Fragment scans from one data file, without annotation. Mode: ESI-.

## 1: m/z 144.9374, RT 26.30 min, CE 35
(83.0581,7), (100.9431,100), (101.0704,4), (101.9434,6), (127.0634,5)

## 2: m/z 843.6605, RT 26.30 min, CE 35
(783.6374,100), (784.6412,30)

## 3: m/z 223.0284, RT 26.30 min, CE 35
(74.9905,16), (93.0009,5), (96.9598,44), (136.9908,5), (149.0090,5), (163.0066,10), (206.9967,100), (207.9963,9), (212.8779,8), (223.0280,46)

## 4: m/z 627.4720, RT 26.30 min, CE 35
(255.2592,12), (375.2031,12), (389.2202,38), (457.3615,14), (471.3783,27), (485.3951,23), (490.8723,14), (499.4120,100), (500.4154,21), (558.8662,11)

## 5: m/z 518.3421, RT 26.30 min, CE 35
(178.0699,5), (194.1028,60), (311.2331,100), (312.2366,17), (356.2224,10), (368.2234,5), (369.2107,5), (454.3317,6), (472.3439,94), (473.3474,26)

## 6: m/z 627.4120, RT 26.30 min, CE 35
(247.1179,9), (255.2323,16), (375.1653,16), (389.1809,55), (457.3165,15), (471.3318,42), (485.3474,36), (490.8241,11), (499.3633,100), (500.3665,19)

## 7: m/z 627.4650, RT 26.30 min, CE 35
(255.2522,10), (375.1961,12), (389.2132,29), (457.3546,13), (471.3715,28), (485.3888,17), (490.8651,15), (499.4051,100), (500.4085,22), (558.8582,12)

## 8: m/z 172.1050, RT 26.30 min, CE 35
(156.0415,100), (157.0005,37)

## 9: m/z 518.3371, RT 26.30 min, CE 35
(194.0977,60), (311.2280,100), (312.2314,16), (356.2170,10), (368.2185,5), (369.2050,18), (383.1759,5), (454.3271,6), (472.3389,92), (473.3424,24)

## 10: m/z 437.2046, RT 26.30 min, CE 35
(369.1357,100), (370.0537,5), (370.0861,5)

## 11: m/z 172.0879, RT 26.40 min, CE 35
(156.0602,100), (157.0000,69)

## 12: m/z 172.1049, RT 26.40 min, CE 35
(156.0025,100), (157.0075,69)

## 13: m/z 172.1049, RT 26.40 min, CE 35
(156.0136,100), (157.0138,65)

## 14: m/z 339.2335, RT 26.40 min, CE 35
(182.9996,100), (183.0690,76), (184.0292,17)

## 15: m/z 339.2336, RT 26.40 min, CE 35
(182.9416,99), (183.0381,100), (184.0640,21), (184.0992,28)

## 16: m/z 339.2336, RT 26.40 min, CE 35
(182.9327,95), (182.9671,100), (184.0121,18), (184.0472,25), (197.0444,33)

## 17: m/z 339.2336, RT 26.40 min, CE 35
(182.9786,84), (182.9840,100), (184.0048,100), (259.0115,19), (275.2948,47)

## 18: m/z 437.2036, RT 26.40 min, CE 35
(369.1826,100), (370.1018,5), (370.1260,4)

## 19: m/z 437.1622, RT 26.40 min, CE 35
(369.1087,100), (370.0766,20)

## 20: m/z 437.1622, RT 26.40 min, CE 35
(369.0994,100), (370.0732,23)

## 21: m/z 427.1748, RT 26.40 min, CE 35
(369.0912,100), (370.1295,22)

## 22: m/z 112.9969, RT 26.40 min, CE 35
(69.0028,100), (85.0381,17)

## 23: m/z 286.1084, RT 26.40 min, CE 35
(92.9365,4), (112.9961,100), (207.0858,18), (218.8948,16), (226.1563,6), (241.1686,59)

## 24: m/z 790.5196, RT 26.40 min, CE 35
(418.2117,35), (419.2144,5), (654.7228,7), (654.7979,5), (710.5507,13), (722.7092,10), (722.7908,6), (723.4960,13), (745.5196,100), (746.5224,37)

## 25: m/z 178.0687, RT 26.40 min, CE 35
(134.0201,100)

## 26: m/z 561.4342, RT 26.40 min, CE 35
(424.8750,5), (433.3743,100), (434.3778,23), (492.8693,5), (493.2715,11)

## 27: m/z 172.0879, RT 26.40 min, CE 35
(155.9375,80), (156.9816,100)

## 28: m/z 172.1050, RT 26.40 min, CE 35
(156.0188,100), (156.9833,67)

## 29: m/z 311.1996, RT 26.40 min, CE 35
(182.9749,100), (184.0473,5)

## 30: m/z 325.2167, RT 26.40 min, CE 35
(182.9797,100)

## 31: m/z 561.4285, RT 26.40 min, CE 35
(415.3564,3), (424.8697,7), (433.3686,100), (434.3721,21), (492.8633,7), (493.2656,20), (494.2692,5)

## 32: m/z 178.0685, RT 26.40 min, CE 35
(134.1314,100)

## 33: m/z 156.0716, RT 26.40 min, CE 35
(89.0226,9), (89.0328,22), (95.0590,3), (96.0176,3), (109.0507,7), (112.0506,13), (113.0711,11), (115.0407,6), (129.0580,100)

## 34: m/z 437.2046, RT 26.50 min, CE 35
(369.1144,100), (370.0879,20)

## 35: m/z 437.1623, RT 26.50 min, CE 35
(369.1162,100), (370.0557,21)

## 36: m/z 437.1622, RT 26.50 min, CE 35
(369.1304,100), (370.0958,19)

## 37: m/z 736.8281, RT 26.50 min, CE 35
(328.9035,17), (396.8906,43), (464.8779,78), (465.8807,5), (499.3634,7), (532.8649,42), (600.7935,7), (600.8519,100), (668.7737,6), (668.8419,22)

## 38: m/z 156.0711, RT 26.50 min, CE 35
(89.0220,8), (89.0322,22), (95.0581,5), (96.0172,3), (109.0502,13), (112.0503,17), (113.0706,11), (115.0402,6), (129.0575,100)

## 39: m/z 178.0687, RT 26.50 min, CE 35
(134.0057,100)

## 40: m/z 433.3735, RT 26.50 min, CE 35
(296.9189,12), (317.3160,5), (364.9113,3), (371.3673,58), (372.3708,13), (397.3479,3), (415.3606,100), (416.3642,24)

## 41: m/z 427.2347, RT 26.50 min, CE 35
(159.9285,34), (173.9442,25), (174.9521,54), (177.9392,22), (304.2280,22), (369.1738,43), (406.9610,70), (409.2230,100), (410.2251,25), (412.2100,66)

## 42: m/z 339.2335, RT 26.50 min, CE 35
(183.0168,100), (183.0267,41)

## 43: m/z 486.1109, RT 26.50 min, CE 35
(229.1264,9), (247.1387,14), (255.2537,19), (256.2572,3), (269.0051,59), (312.9989,100), (314.0024,5), (350.9741,3), (369.2052,3), (427.1692,6)

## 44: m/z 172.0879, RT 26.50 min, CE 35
(156.0445,82), (156.9823,100)

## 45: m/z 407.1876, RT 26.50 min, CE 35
(187.0066,8), (231.0326,4), (338.8004,6), (338.8559,7), (339.1994,100), (339.9117,12), (340.2028,17), (387.2751,23), (388.2774,6)

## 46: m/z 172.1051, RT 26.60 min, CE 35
(156.0276,100), (157.0563,70)

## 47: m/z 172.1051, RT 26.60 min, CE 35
(131.0992,4), (155.9518,100), (156.9687,68)

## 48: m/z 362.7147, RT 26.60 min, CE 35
(255.2325,100), (304.9733,4), (344.8642,14), (362.7142,11)

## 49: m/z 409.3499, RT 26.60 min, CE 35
(325.2145,1), (335.2696,34), (336.2727,3), (349.2872,2), (352.2746,1), (353.2818,26), (354.2852,2), (371.2943,3), (394.3240,2), (409.3492,100)

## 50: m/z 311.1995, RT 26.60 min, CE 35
(170.0041,4), (182.9490,100), (184.0102,5), (184.0156,3), (196.9769,5)

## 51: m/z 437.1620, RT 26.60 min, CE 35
(369.1159,100), (370.0221,19)

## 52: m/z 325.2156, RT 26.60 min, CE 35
(170.0205,1), (183.0295,31), (184.0376,5), (197.0465,3), (198.0545,2), (261.2473,2), (325.2148,100)

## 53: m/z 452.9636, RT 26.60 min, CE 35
(180.9872,3), (209.0964,9), (248.9812,20), (316.9748,100), (317.9783,4), (369.2058,11), (384.8912,7), (384.9682,31)

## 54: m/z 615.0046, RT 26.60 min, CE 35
(262.9949,17), (283.0030,21), (449.0031,100), (450.0067,6)

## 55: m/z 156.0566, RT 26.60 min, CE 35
(89.0139,12), (89.0241,42), (112.0397,10), (113.0602,11), (115.0295,5), (129.0455,100), (131.0357,4)

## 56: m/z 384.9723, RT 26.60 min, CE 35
(112.9966,13), (173.0080,3), (180.9905,7), (248.9844,100), (316.9040,4), (316.9780,74), (325.2153,15), (326.2187,9), (356.8963,4), (358.2157,5)

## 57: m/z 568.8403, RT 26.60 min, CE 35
(296.8897,26), (306.9184,7), (364.8766,15), (367.1578,11), (432.8642,100), (433.0541,9), (442.8929,12), (500.8515,75), (501.0419,10), (508.3400,8)

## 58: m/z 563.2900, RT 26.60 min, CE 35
(299.0800,9), (426.8471,11), (426.9210,28), (477.1793,28), (494.7344,23), (494.8314,13), (494.9130,13), (495.7799,13), (516.8863,16), (563.2887,100)

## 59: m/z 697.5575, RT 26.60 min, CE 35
(243.1497,6), (261.1623,12), (283.2942,17), (431.2716,41), (458.3656,7), (527.4466,100), (528.4501,22), (560.8637,13), (569.4971,21), (628.8565,7)

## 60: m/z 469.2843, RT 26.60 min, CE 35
(180.8892,2), (248.9597,1), (316.9468,3), (332.8251,1), (333.1340,1), (339.1988,1), (384.9344,2), (400.8309,5), (400.8827,1), (469.2832,100)

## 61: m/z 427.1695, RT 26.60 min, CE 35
(369.2047,100), (370.2083,20), (384.2501,4)

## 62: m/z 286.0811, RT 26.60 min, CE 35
(92.9273,3), (112.9851,100), (207.0658,3), (218.8737,10), (226.1345,5), (241.1455,44)

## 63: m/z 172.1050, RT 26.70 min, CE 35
(131.0601,5), (155.9522,100), (156.9847,68)

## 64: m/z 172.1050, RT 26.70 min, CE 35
(155.9947,100), (156.9932,73)

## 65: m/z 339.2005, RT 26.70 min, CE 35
(183.0929,100), (184.0001,7), (295.1144,4)

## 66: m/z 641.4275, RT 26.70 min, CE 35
(229.1073,8), (247.1178,12), (255.2321,15), (403.1963,53), (471.3311,10), (485.3474,100), (486.3505,20), (499.3629,13), (513.3780,8), (573.1352,10)

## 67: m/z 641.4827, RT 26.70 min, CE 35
(247.1378,12), (255.2527,17), (403.2305,52), (437.1977,12), (471.3721,12), (485.3887,100), (486.3926,19), (499.4057,17), (505.1911,12), (573.1842,23)

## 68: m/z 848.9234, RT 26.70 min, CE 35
(368.9759,6), (454.9540,90), (576.8573,12), (712.7537,7), (712.8313,13), (780.7475,8), (788.6621,43), (797.6525,25), (798.6563,46), (799.6680,100)

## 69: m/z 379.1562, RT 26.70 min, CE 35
(311.1680,100), (312.1713,14)

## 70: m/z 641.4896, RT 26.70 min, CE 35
(247.1447,13), (255.2599,17), (403.2377,83), (404.2411,12), (471.3792,10), (485.3958,100), (486.3995,21), (499.4127,12), (513.4298,31), (573.1912,12)

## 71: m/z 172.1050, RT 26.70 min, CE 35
(155.9705,85), (156.9679,100)

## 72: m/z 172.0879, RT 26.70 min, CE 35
(156.0250,100), (156.9892,69)

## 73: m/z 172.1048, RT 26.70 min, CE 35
(156.0022,100), (156.9715,67)

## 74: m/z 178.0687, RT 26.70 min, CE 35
(134.1150,100)

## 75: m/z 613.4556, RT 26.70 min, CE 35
(219.1108,4), (283.2936,7), (347.1701,5), (375.2034,5), (457.3618,4), (485.3956,100), (486.3992,22)

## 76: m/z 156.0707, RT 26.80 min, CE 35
(89.0216,4), (89.0316,17), (109.0497,8), (112.0496,11), (112.0859,5), (112.9952,4), (113.0701,7), (129.0571,100)

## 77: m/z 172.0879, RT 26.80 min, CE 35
(155.9968,100), (156.9844,69)

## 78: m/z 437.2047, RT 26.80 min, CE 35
(369.1189,100), (370.0707,24)

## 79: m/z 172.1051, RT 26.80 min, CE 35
(155.9876,100), (156.9453,65), (157.9770,3)

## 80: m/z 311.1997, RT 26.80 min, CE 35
(182.9885,100), (184.0132,4), (184.0554,5), (198.1224,3)

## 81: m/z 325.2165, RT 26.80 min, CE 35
(183.0915,100), (184.0294,4), (184.0810,5), (198.0410,3), (256.8053,4)

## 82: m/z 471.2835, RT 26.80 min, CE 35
(241.2366,23), (247.1384,19), (269.2708,16), (351.1929,100), (352.1963,18), (373.3067,36), (402.8613,23), (403.2083,31), (413.2355,92), (414.2384,16)

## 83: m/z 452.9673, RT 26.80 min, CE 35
(180.9920,3), (209.1011,7), (248.9858,20), (316.9794,100), (317.9830,4), (384.8959,6), (384.9728,31)

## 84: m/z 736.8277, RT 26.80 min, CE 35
(328.9032,17), (396.8905,45), (464.8779,79), (465.8800,5), (499.3623,6), (532.8647,41), (600.8513,100), (601.8554,5), (668.7708,7), (668.8391,22)

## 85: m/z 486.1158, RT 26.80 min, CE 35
(229.1317,10), (247.1439,15), (255.2590,21), (256.2624,3), (269.0103,59), (283.2927,3), (313.0041,100), (314.0076,4), (350.9792,4)

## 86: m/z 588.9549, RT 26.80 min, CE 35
(248.9864,9), (316.9800,35), (384.9735,18), (452.9669,100), (453.9705,5), (520.9601,40)

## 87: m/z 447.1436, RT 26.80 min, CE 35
(311.1679,16), (353.1562,7), (378.8286,5), (378.9172,4), (379.1552,100), (380.1586,15)

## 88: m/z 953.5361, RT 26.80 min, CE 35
(885.5477,100), (886.5509,34)

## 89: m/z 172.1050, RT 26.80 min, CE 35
(155.9898,100), (156.9851,69)

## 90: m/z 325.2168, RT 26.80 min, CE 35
(182.9830,100), (183.0143,85), (183.9694,6), (184.0420,22), (198.0131,8)

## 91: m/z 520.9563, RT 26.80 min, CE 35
(248.9811,19), (316.9748,17), (384.9683,100), (385.9720,4), (452.9617,38)

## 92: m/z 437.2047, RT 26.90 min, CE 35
(369.0982,100), (370.0989,22)

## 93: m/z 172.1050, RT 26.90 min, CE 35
(156.0661,100), (157.0140,70)

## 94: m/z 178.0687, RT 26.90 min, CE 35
(133.9527,100)

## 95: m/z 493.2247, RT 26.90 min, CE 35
(356.8233,30), (356.8455,25), (424.8098,17), (425.1180,21), (425.1633,36), (435.2202,14), (449.2334,12), (457.2022,100), (458.2056,21), (475.2127,43)

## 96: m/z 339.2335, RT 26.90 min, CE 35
(182.9422,100), (183.0253,100), (184.0593,25), (295.0337,28)

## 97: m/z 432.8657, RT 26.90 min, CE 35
(228.9022,11), (265.1576,7), (296.8897,100), (306.9185,15), (364.8753,43), (365.0670,43), (365.1419,20), (365.2314,12), (369.0926,17), (374.0671,17)

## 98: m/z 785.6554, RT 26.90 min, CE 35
(279.2324,1), (449.3146,1), (512.8778,1), (514.8922,1), (648.7821,1), (648.8544,1), (714.5793,2), (716.7714,1), (785.6531,100)

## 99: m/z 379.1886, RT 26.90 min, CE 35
(311.1941,100), (312.1978,15)

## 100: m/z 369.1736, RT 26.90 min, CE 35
(118.9922,4), (168.9889,100), (218.9857,70)
